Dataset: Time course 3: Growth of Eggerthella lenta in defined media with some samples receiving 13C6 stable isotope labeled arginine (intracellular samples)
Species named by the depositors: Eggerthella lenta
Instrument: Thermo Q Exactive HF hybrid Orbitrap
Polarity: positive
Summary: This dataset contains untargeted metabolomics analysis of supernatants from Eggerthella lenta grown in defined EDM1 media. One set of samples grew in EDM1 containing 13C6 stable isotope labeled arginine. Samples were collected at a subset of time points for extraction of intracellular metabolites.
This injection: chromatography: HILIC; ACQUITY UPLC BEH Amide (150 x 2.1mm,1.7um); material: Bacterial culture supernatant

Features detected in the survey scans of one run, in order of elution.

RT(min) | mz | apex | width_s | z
7.88 | 214.0492 | 4.4e4 | 4 | -
7.88 | 263.8999 | 4.3e4 | 17 | -
7.88 | 132.0656 | 3.6e4 | 7 | -
7.88 | 73.0889 | 3.2e4 | 5 | -
7.88 | 179.0643 | 3.0e4 | 62 | -
7.89 | 158.0242 | 1.5e5 | 5 | -
7.89 | 106.0496 | 3.8e4 | 7 | -
7.89 | 214.1394 | 3.7e4 | 3 | -
7.89 | 74.0981 | 3.6e4 | 17 | -
7.89 | 220.1703 | 3.5e4 | 21 | -
7.89 | 170.1289 | 2.3e4 | 22 | -
7.90 | 213.8677 | 3.0e4 | 6 | -
7.90 | 80.0495 | 2.4e4 | 31 | -
7.91 | 88.0758 | 2.0e5 | 26 | -
7.91 | 140.9963 | 7.4e4 | 8 | -
7.91 | 512.8229 | 3.4e4 | 9 | -
7.91 | 495.8140 | 3.2e4 | 10 | -
7.92 | 61.0399 | 2.6e5 | 9 | -
7.92 | 70.0653 | 2.4e5 | 6 | -
7.92 | 87.0918 | 1.7e5 | 6 | -
7.92 | 86.0601 | 1.3e5 | 7 | -
7.92 | 214.1190 | 9.3e4 | 6 | -
7.92 | 77.0373 | 6.3e4 | 7 | -
7.92 | 158.0193 | 5.0e4 | 19 | -
7.92 | 274.2742 | 3.2e4 | 15 | -
7.92 | 100.0775 | 3.0e4 | 16 | -
7.93 | 119.0855 | 6.2e4 | 4 | -
7.95 | 210.1848 | 2.7e4 | 4 | -
7.96 | 159.1211 | 7.0e4 | 142 | -
7.96 | 239.1061 | 5.9e4 | 5 | -
7.96 | 118.0675 | 5.7e4 | 21 | -
7.96 | 96.0525 | 2.3e4 | 26 | -
7.96 | 225.2056 | 2.2e4 | 6 | -
7.98 | 101.0791 | 9.4e4 | 41 | -
7.98 | 213.2077 | 8.4e4 | 15 | -
7.98 | 196.1180 | 5.5e4 | 6 | -
7.98 | 116.1434 | 2.7e4 | 35 | -
7.99 | 105.0448 | 1.5e5 | 3 | -
7.99 | 215.1047 | 9.9e4 | 9 | -
7.99 | 196.1524 | 6.0e4 | 24 | -
